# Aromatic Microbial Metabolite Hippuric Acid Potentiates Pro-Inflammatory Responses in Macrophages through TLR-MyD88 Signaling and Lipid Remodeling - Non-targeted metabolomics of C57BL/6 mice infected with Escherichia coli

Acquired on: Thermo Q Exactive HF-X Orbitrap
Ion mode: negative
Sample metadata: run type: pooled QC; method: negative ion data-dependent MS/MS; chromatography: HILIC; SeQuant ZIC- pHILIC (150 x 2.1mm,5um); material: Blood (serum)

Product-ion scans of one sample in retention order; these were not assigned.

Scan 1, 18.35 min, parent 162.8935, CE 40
162.894 100
116.920 8
145.890 7
56.995 4
143.866 3

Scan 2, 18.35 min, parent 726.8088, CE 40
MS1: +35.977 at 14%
374.876 100
356.862 35
338.858 30
550.835 13
278.868 11
620.808 8
645.286 7

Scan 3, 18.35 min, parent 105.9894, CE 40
59.996 100
75.738 42
78.978 39
51.284 36

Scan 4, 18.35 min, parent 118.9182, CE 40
118.918 100
101.924 35
78.931 9
57.016 8

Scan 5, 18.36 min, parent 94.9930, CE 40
76.970 100
94.993 31
78.959 18

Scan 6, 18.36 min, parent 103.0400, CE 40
67.811 100
59.234 94
72.264 92

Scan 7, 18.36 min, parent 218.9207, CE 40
78.959 100

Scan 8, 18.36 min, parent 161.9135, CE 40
115.921 100
161.914 14

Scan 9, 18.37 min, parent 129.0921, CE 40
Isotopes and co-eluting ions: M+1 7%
129.092 100
69.738 28
67.463 25
99.304 25
66.970 23

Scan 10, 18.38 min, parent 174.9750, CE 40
156.946 100
78.959 41

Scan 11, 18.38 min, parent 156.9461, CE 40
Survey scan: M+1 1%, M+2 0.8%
78.959 100
156.946 84

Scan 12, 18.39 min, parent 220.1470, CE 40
220.147 100
205.123 27
148.053 7
55.039 1
55.044 1

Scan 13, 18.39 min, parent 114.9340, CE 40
114.934 100
97.931 29
71.050 6

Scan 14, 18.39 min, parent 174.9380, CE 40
156.946 100
78.959 45

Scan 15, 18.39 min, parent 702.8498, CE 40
174.957 100
156.946 83
350.920 56
94.988 25
72.082 20

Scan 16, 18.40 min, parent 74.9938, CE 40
74.994 100
59.967 36
62.829 4
56.398 3
56.896 3
62.738 3
68.492 3

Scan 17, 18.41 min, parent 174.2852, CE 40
156.946 100
78.959 38

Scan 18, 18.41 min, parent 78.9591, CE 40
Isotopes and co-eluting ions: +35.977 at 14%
78.959 100
78.919 1

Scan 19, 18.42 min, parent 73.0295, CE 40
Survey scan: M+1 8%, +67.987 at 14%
73.029 100
72.993 5

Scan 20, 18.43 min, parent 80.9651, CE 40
80.965 100
78.959 47

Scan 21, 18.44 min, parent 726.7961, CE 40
374.873 100
356.858 32
338.858 29
550.835 12
156.946 9
78.959 8
278.868 8
167.006 8
309.090 8
465.397 7

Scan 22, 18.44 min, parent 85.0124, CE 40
74.958 100
76.272 93
58.797 90
63.398 76

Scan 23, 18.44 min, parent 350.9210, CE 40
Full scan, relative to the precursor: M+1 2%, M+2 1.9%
174.957 100
156.946 78
78.959 23

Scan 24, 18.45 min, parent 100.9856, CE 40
56.996 100
53.325 48
89.909 40
83.397 38

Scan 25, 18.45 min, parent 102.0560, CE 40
88.757 100
59.013 95
95.189 83
77.369 83

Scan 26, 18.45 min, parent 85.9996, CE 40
86.000 100
69.248 25
66.593 24
81.435 23
50.272 23

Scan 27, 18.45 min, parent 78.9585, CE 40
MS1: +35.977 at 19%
78.959 100
78.919 1

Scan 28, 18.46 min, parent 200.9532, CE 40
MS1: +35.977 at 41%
200.953 100
156.946 100
78.959 17
188.747 5
125.365 4

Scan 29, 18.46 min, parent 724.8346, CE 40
174.957 100
156.946 54
372.896 48
226.289 35
304.241 20
357.336 13
455.301 10
529.058 10

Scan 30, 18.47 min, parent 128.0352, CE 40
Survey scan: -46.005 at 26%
128.035 100
122.448 79

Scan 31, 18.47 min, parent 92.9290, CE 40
92.929 100
65.040 44
74.991 21
76.988 13
73.011 11

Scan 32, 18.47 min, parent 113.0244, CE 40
68.996 100
75.605 48
58.325 47

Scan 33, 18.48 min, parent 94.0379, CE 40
94.038 100
76.970 15
66.035 4

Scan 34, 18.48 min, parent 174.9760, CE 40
156.946 100
78.959 45

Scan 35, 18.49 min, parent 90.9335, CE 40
74.991 100
90.934 56
59.967 6

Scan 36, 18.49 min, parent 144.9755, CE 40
71.607 100
110.582 92
83.314 89

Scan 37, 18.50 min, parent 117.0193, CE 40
99.926 100

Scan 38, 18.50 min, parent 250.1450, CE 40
250.145 100
78.959 30
231.875 27
216.851 16
232.872 12
226.200 12
178.051 10
214.926 10
218.118 6
245.854 5
244.856 5
93.034 4
217.276 4
217.848 4
86.048 3
138.028 3
55.981 3

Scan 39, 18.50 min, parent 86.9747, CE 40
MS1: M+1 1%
78.959 100

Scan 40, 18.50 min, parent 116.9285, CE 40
100.926 100
96.161 6
66.658 6
68.733 5
52.594 5
101.048 5
57.567 5
71.527 5
96.625 5
68.738 5

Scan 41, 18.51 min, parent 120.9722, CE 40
94.993 100
93.034 52
120.972 39

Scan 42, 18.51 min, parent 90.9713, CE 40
74.991 100
59.967 7

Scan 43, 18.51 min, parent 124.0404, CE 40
124.040 100
86.975 41

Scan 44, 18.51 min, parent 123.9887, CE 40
78.959 100
113.059 80
55.049 71
57.042 66

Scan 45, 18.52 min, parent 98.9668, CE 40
62.374 100
95.821 84
69.589 69

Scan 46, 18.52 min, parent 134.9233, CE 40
107.050 100
90.933 96
106.011 91
103.980 85
50.059 71

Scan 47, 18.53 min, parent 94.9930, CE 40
76.970 100
94.993 35
78.959 17

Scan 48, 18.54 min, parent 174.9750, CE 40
156.946 100
78.959 44

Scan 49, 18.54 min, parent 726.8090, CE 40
374.874 100
338.858 26
356.864 24
550.835 12
276.892 8
278.868 8
377.238 7
158.999 7
136.978 6
56.902 6
156.946 6

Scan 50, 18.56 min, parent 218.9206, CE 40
78.959 100
203.145 16

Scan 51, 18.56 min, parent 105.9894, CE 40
59.996 100
84.627 60
75.644 59
99.620 58
57.449 55
57.453 52
